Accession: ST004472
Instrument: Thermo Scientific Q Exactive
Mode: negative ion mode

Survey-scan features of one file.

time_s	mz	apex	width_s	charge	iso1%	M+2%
187	866.554	6.3e4	4	1	46	-
187	224.067	6.3e4	4	-	-	-
187	171.056	5.8e4	5	-	-	-
187	894.585	4.9e4	4	1	51	-
187	117.055	4.7e4	8	-	-	-
187	120.056	4.5e4	6	-	-	-
187	846.585	4.2e4	6	1	65	-
187	208.934	2.0e5	10	-	-	-
187	85.029	1.8e5	9	-	-	-
187	137.024	1.5e5	5	-	-	-
187	93.034	1.3e5	6	-	-	-
187	91.022	1.0e5	6	-	-	-
187	239.032	9.9e4	4	-	-	-
187	210.931	8.9e4	7	-	-	-
187	222.052	7.6e4	5	-	-	-
187	242.103	7.3e4	7	-	-	-
187	250.981	7.1e4	7	-	-	-
187	170.082	4.5e4	7	-	-	-
187	95.010	4.1e4	5	-	-	-
188	149.001	2.1e5	4	-	-	-
188	224.165	1.9e5	8	1	12	-
188	148.906	1.3e5	3	-	-	-
188	167.020	5.6e4	6	-	-	-
189	127.897	1.2e5	12	-	-	-
189	135.031	5.3e4	16	-	-	-
189	286.912	4.5e4	12	-	-	-
189	242.007	4.2e4	6	-	-	-
189	125.900	3.0e5	15	-	-	-
189	113.035	4.6e4	23	-	-	-
190	95.010	7.9e4	14	-	-	-
190	194.905	1.6e5	15	-	-	-
190	236.953	7.8e4	23	-	-	-
190	111.020	6.2e4	21	-	-	-
190	100.985	5.5e4	26	-	-	-
191	96.977	1.6e5	42	-	-	-
191	119.035	5.6e4	25	-	-	-
191	156.944	4.8e4	15	-	-	-
192	105.989	3.9e5	27	-	-	-
192	111.009	6.8e4	48	-	-	-
192	217.835	5.5e4	15	-	-	-
192	146.966	2.9e5	8	-	-	-
192	278.000	2.7e5	14	-	-	-
192	125.899	2.0e5	15	-	-	-
192	155.947	7.1e4	17	-	-	-
192	197.993	4.1e4	22	-	-	-
193	146.908	3.9e5	33	-	-	-
193	99.006	2.7e5	17	-	-	-
193	166.983	1.5e5	20	-	-	-
193	215.837	1.3e5	18	-	-	-
193	116.071	1.2e5	26	-	-	-
193	320.047	7.9e4	15	-	-	-
193	204.970	4.7e4	12	-	-	-
194	313.931	2.0e5	14	1	16	11
194	232.979	1.9e5	16	-	-	-
194	103.956	5.1e4	22	-	-	-
194	178.983	4.5e4	18	-	-	-
194	162.960	3.9e4	10	-	-	-
194	108.996	3.5e5	27	-	-	-
194	148.906	1.9e5	21	-	-	-
194	232.924	1.6e5	14	-	-	-
194	173.957	1.5e5	12	-	-	-
194	254.961	7.1e4	15	-	-	-
194	217.003	4.1e4	11	-	-	-
194	227.005	4.0e4	15	-	-	-
195	196.994	4.2e5	24	-	-	-
195	157.997	2.6e5	5	-	-	-
195	156.991	8.8e4	25	-	-	-
195	94.951	7.5e4	17	-	-	-
195	310.902	6.6e4	14	1	25	-
195	221.030	6.5e4	21	-	-	-
195	135.050	5.2e4	18	-	-	-
195	90.971	4.3e4	11	-	-	-
195	174.954	1.1e5	18	-	-	-
195	163.896	7.4e4	21	-	-	-
195	186.973	6.8e4	16	-	-	-
195	194.939	6.7e4	24	-	-	-
196	158.125	2.2e5	2	-	-	-
196	181.009	1.0e5	12	-	-	-
196	149.944	8.6e4	24	-	-	-
196	113.022	6.7e4	15	-	-	-
196	176.983	4.3e4	23	-	-	-
197	147.946	1.8e5	23	-	-	-
197	203.868	8.3e4	18	-	-	-
197	205.867	6.4e4	18	-	-	-
197	165.894	7.1e4	18	-	-	-
197	157.942	6.0e4	13	-	-	-
198	106.041	5.3e4	6	-	-	-
198	95.010	6.7e4	9	-	-	-
198	78.941	4.8e4	10	-	-	-
198	71.013	3.9e4	9	-	-	-
199	171.847	2.5e5	18	-	-	-
199	169.017	7.4e4	25	-	-	-
199	115.939	5.8e4	24	-	-	-
200	294.931	1.8e5	17	-	-	-
200	296.929	1.8e5	17	-	-	-
200	303.681	1.2e5	13	-	-	-
200	255.881	6.1e4	17	-	-	-
200	305.023	5.3e4	11	-	-	-
200	336.978	4.0e4	16	-	-	-
201	330.861	2.3e5	14	1	14	102
201	182.824	6.1e4	17	-	-	-
201	253.883	6.0e4	16	-	-	-
201	256.879	4.6e4	13	-	-	-
201	338.975	4.1e4	16	-	-	-
201	224.762	9.6e4	16	-	-	-
201	157.996	8.9e4	4	-	-	-
202	222.764	1.4e5	14	-	-	-
202	301.683	1.0e5	13	-	-	-
203	220.766	5.6e4	16	-	-	-
203	305.679	5.6e4	14	-	-	-
203	190.087	3.5e5	18	1	13	-
203	94.951	7.0e4	4	-	-	-
203	80.893	6.0e4	4	-	-	-
203	71.013	4.2e4	10	-	-	-
205	156.065	6.9e4	23	-	-	-
205	80.940	5.8e4	10	-	-	-
205	78.941	5.2e4	13	-	-	-
205	164.043	4.8e4	20	-	-	-
206	80.940	5.1e4	24	-	-	-
206	157.053	1.0e5	10	-	-	-
207	257.733	4.4e4	22	-	-	-
209	157.998	4.0e5	4	-	-	-
210	157.053	1.4e5	5	-	-	-
210	131.069	1.3e5	24	-	-	-
210	132.045	1.4e5	28	-	-	-
210	95.010	5.5e4	5	-	-	-
211	144.100	1.9e5	8	-	-	-
211	157.077	4.4e4	20	-	-	-
212	156.045	7.7e4	22	-	-	-
212	143.991	1.9e5	8	-	-	-
212	148.906	1.4e5	13	-	-	-
212	218.082	7.1e4	22	-	-	-
212	146.052	6.4e4	24	-	-	-
213	241.073	9.0e4	13	-	-	-
214	159.058	2.0e5	27	1	13	-
215	145.042	5.2e4	22	-	-	-
215	130.931	8.7e4	36	-	-	-
215	225.139	4.8e4	16	-	-	-
216	169.040	8.3e4	34	-	-	-
216	160.067	3.2e5	26	-	-	-
216	176.071	2.3e5	29	-	-	-
216	144.100	1.9e5	7	1	9	-
216	361.064	1.2e5	19	-	-	-
217	169.077	6.2e4	26	-	-	-
218	157.053	1.1e5	4	-	-	-
218	146.061	8.9e4	21	1	20	-
218	442.332	4.1e4	14	1	35	-
218	281.248	2.2e5	19	1	21	-
218	130.059	2.0e5	11	1	10	-
218	144.101	1.7e5	4	1	10	-
218	309.170	6.0e4	11	-	-	-
218	132.929	4.3e4	36	-	-	-
218	283.415	4.2e4	9	-	-	-
219	255.362	5.3e4	5	-	-	-
219	257.239	7.8e4	2	-	-	-
220	144.099	1.2e5	3	-	-	-
220	414.301	6.4e4	19	-	-	-
220	255.101	6.3e4	2	-	-	-
220	188.905	5.8e4	57	-	-	-
221	447.134	1.4e5	12	1	20	-
222	158.125	3.8e5	2	-	-	-
222	143.990	1.7e5	7	1	10	-
222	248.997	1.5e5	13	1	15	-
222	255.103	8.8e4	5	-	-	-
222	211.036	4.8e4	22	-	-	-
222	257.239	1.2e5	4	-	-	-
222	120.045	8.6e4	32	-	-	-
222	157.053	7.3e4	12	-	-	-
222	279.233	7.1e4	17	-	-	-
224	159.128	6.0e4	17	-	-	-
224	221.082	4.1e4	11	-	-	-
225	159.000	4.1e4	5	-	-	-
225	92.050	1.8e5	11	-	-	-
225	148.906	6.6e4	18	-	-	-
225	255.104	6.6e4	6	-	-	-
226	164.035	4.5e5	14	1	9	-
228	336.898	9.0e4	58	-	-	-
228	269.248	7.2e4	18	-	-	-
229	158.126	6.4e4	6	-	-	-
229	144.100	8.4e4	7	-	-	-
230	181.941	5.5e4	11	-	-	-
231	158.124	2.8e5	7	-	-	-
231	356.171	2.0e5	25	-	-	-
231	264.008	1.3e5	24	-	-	-
232	295.183	5.5e4	7	-	-	-
232	315.254	4.0e4	18	-	-	-
232	96.960	7.3e4	4	-	-	-
232	144.101	6.7e4	3	-	-	-
232	143.991	6.0e4	4	-	-	-
233	157.998	2.5e5	5	-	-	-
234	257.240	9.8e4	5	-	-	-
236	158.125	2.4e5	6	-	-	-
237	181.077	1.4e5	15	1	13	-
239	96.960	7.9e4	3	-	-	-
239	158.124	2.3e5	17	-	-	-
241	98.949	7.7e4	34	-	-	-
243	157.998	1.1e5	11	-	-	-
244	186.077	7.0e4	19	-	-	-
246	276.931	1.2e5	28	-	-	-
246	94.951	1.1e5	9	-	-	-
246	107.050	1.0e5	23	-	-	-
246	221.104	1.0e5	60	-	-	-
246	213.186	9.5e4	18	-	-	-
246	187.107	7.9e4	192	-	-	-
246	339.927	6.7e4	13	-	-	-
246	205.159	6.2e4	47	-	-	-
246	282.073	5.7e4	10	-	-	-
246	226.995	5.7e4	13	-	-	-
246	253.123	4.1e4	12	-	-	-
247	146.966	2.5e5	16	-	-	-
247	258.921	1.9e5	13	-	-	-
247	81.045	8.5e4	146	-	-	-
247	257.924	4.5e4	13	-	-	-
247	159.009	4.4e4	12	-	-	-
247	199.007	4.2e4	10	-	-	-
247	101.006	4.1e4	9	-	-	-
249	214.108	3.3e5	10	1	10	-
249	183.066	3.1e5	25	-	-	-
249	167.061	2.9e5	12	1	12	8
249	401.087	2.5e5	10	1	21	-
249	105.046	7.6e4	39	-	-	-
249	161.108	4.6e4	66	-	-	-
249	134.973	4.5e4	12	-	-	-
249	357.938	3.9e4	12	-	-	-
249	124.984	3.9e4	10	-	-	-
250	95.980	4.0e5	81	-	-	-
250	118.030	2.4e5	27	-	-	-
250	239.059	2.3e5	17	-	-	-
250	120.016	1.5e5	79	-	-	-
250	198.954	1.4e5	14	-	-	-
250	223.028	1.2e5	17	-	-	-
250	313.078	1.0e5	15	-	-	-
250	301.119	1.0e5	13	-	-	-
250	121.014	9.8e4	81	-	-	-
250	145.087	8.5e4	16	-	-	-
250	153.067	8.2e4	10	-	-	-
250	215.119	8.0e4	13	-	-	-
250	122.976	7.1e4	42	-	-	-
250	365.117	6.8e4	12	-	-	-
250	222.990	6.6e4	12	-	-	-
250	77.969	5.8e4	76	-	-	-
250	131.061	4.7e4	7	-	-	-
250	78.967	4.6e4	79	-	-	-
250	149.009	4.6e4	13	-	-	-
250	120.056	4.2e4	106	-	-	-
250	91.022	4.2e4	22	-	-	-
250	176.983	4.2e4	13	-	-	-
252	203.082	4.5e5	9	1	11	-
252	132.082	4.5e5	10	1	9	-
252	96.977	2.6e5	81	-	-	-
252	176.071	2.5e5	12	1	15	-
252	147.012	1.9e5	16	-	-	-
252	165.040	1.9e5	19	-	-	-
252	105.979	1.7e5	17	-	-	-
252	130.059	1.7e5	17	-	-	-
252	249.088	1.5e5	9	-	-	-
252	143.061	1.3e5	16	-	-	-
252	205.061	1.2e5	12	-	-	-
252	331.267	1.2e5	10	-	-	-
252	167.019	1.0e5	9	-	-	-
252	152.046	9.7e4	13	-	-	-
252	232.979	9.2e4	16	-	-	-
252	291.114	8.8e4	12	-	-	-
252	235.121	7.5e4	16	-	-	-
252	149.969	6.6e4	15	-	-	-
252	96.985	6.4e4	17	-	-	-
252	209.067	5.7e4	10	-	-	-
252	141.046	4.9e4	26	-	-	-
252	103.040	4.8e4	84	-	-	-
252	213.015	4.7e4	22	-	-	-
252	145.050	4.4e4	19	-	-	-
252	155.947	4.3e4	12	-	-	-
252	134.036	4.0e4	10	-	-	-
252	157.006	4.0e4	12	-	-	-
253	80.917	3.9e5	17	-	-	-
253	78.919	3.8e5	17	-	-	-
253	236.105	3.6e5	17	1	14	-
253	185.154	3.5e5	9	-	-	-
253	181.017	3.3e5	17	-	-	-
253	221.154	3.0e5	16	-	-	-
253	179.035	2.9e5	19	1	13	-
253	297.243	2.9e5	12	1	17	-
253	135.945	2.4e5	14	-	-	-
253	108.045	1.7e5	10	-	-	-
253	287.103	1.7e5	7	-	-	-
253	99.009	1.6e5	16	-	-	-
253	281.248	1.6e5	16	1	21	-
253	151.040	1.4e5	22	-	-	-
253	191.979	1.4e5	10	-	-	-
253	241.217	1.3e5	34	-	-	-
253	156.001	1.3e5	88	-	-	-
253	196.025	1.3e5	16	-	-	-
253	137.986	1.3e5	19	-	-	-
253	201.103	1.2e5	7	-	-	-
253	391.288	1.2e5	13	-	-	-
253	156.998	1.1e5	90	-	-	-
253	209.154	1.0e5	7	-	-	-
253	137.940	1.0e5	13	-	-	-
253	180.030	1.0e5	12	-	-	-
253	220.147	8.9e4	16	-	-	-
253	352.213	7.8e4	16	-	-	-
253	136.991	7.7e4	92	-	-	-
253	220.101	7.5e4	6	-	-	-
253	309.170	7.1e4	16	-	-	-
253	253.087	7.0e4	6	-	-	-
253	512.268	6.7e4	7	-	-	-
253	191.107	6.1e4	21	-	-	-
253	327.181	5.9e4	13	-	-	-
253	221.121	5.8e4	10	-	-	-
253	117.019	5.8e4	16	-	-	-
253	351.221	5.5e4	7	-	-	-
253	311.168	5.2e4	13	-	-	-
253	96.976	5.1e4	12	-	-	-
253	112.999	4.9e4	16	-	-	-
253	308.186	4.7e4	7	-	-	-
253	202.072	4.0e4	9	-	-	-
254	329.152	3.6e5	7	1	17	36
254	173.072	3.3e5	9	-	-	-
254	200.093	3.1e5	7	-	-	-
254	166.051	2.9e5	7	-	-	-
254	330.919	1.6e5	7	-	-	-
254	253.144	1.5e5	6	-	-	-
254	156.066	1.2e5	7	-	-	-
254	240.028	1.1e5	7	-	-	-
254	84.009	1.1e5	10	-	-	-
254	158.028	9.7e4	9	-	-	-
254	119.947	9.1e4	7	-	-	-
254	113.024	7.9e4	9	-	-	-
254	312.908	7.7e4	10	-	-	-
254	332.916	7.4e4	6	-	-	-
254	138.056	6.2e4	10	-	-	-
254	112.077	5.9e4	6	-	-	-
254	185.082	5.8e4	17	-	-	-
254	114.019	5.8e4	22	-	-	-
254	71.013	5.5e4	122	-	-	-
254	183.139	5.1e4	9	-	-	-
254	143.990	5.0e4	23	-	-	-
254	276.978	5.0e4	7	-	-	-
254	325.184	4.9e4	13	-	-	-
254	185.039	4.9e4	6	-	-	-
254	134.061	4.2e4	10	-	-	-
254	112.004	4.2e4	20	-	-	-
254	227.041	3.9e4	6	-	-	-
256	131.037	3.5e5	6	-	-	-
256	131.069	3.4e5	6	-	-	-
256	162.019	3.0e5	9	-	-	-
256	116.928	3.0e5	41	-	-	-
256	165.019	3.0e5	10	-	-	-
256	92.050	2.5e5	6	-	-	-
256	118.066	2.4e5	13	-	-	-
256	187.054	2.3e5	7	-	-	-
256	165.055	2.3e5	9	-	-	-
256	299.259	2.1e5	7	-	-	-
256	92.928	1.9e5	6	-	-	-
256	145.053	1.7e5	6	-	-	-
256	281.041	1.6e5	7	-	-	-
256	213.149	1.1e5	7	-	-	-
256	94.925	1.1e5	6	-	-	-
256	131.050	1.1e5	6	-	-	-
256	160.043	8.9e4	7	-	-	-
256	250.072	8.1e4	6	-	-	-
256	108.021	8.0e4	19	-	-	-
256	173.004	8.0e4	6	-	-	-
256	241.181	7.6e4	6	-	-	-
256	167.836	6.9e4	25	-	-	-
256	78.986	6.8e4	16	-	-	-
256	227.165	6.4e4	6	-	-	-
256	163.015	6.3e4	10	-	-	-
256	156.005	6.2e4	100	-	-	-
256	295.227	6.1e4	7	-	-	-
256	166.014	5.9e4	19	-	-	-
256	156.045	4.8e4	10	-	-	-
256	177.030	4.7e4	16	-	-	-
256	167.071	4.6e4	19	-	-	-
256	173.118	4.5e4	10	-	-	-
256	100.004	4.3e4	10	-	-	-
256	112.015	4.1e4	48	-	-	-
257	235.181	4.2e5	6	-	-	-
257	155.082	4.2e5	6	-	-	-
257	128.071	3.7e5	6	-	-	-
257	764.524	3.7e5	6	-	-	-
257	255.171	3.2e5	4	-	-	-
257	271.228	2.8e5	6	-	-	-
257	742.539	2.7e5	6	-	-	-
257	149.024	2.5e5	17	-	-	-
257	183.041	2.3e5	4	-	-	-
257	233.002	2.0e5	4	-	-	-
257	255.054	1.8e5	7	-	-	-
257	189.067	1.7e5	12	-	-	-
257	168.030	1.6e5	12	-	-	-
257	161.035	1.3e5	14	-	-	-
257	185.118	1.2e5	7	-	-	-
257	155.108	1.2e5	9	-	-	-
257	141.092	1.2e5	10	-	-	-
257	199.134	1.2e5	9	-	-	-
257	84.020	1.2e5	6	-	-	-
257	88.004	1.2e5	16	-	-	-
257	330.109	1.1e5	6	-	-	-
257	203.046	1.1e5	6	-	-	-
257	185.035	1.0e5	7	-	-	-
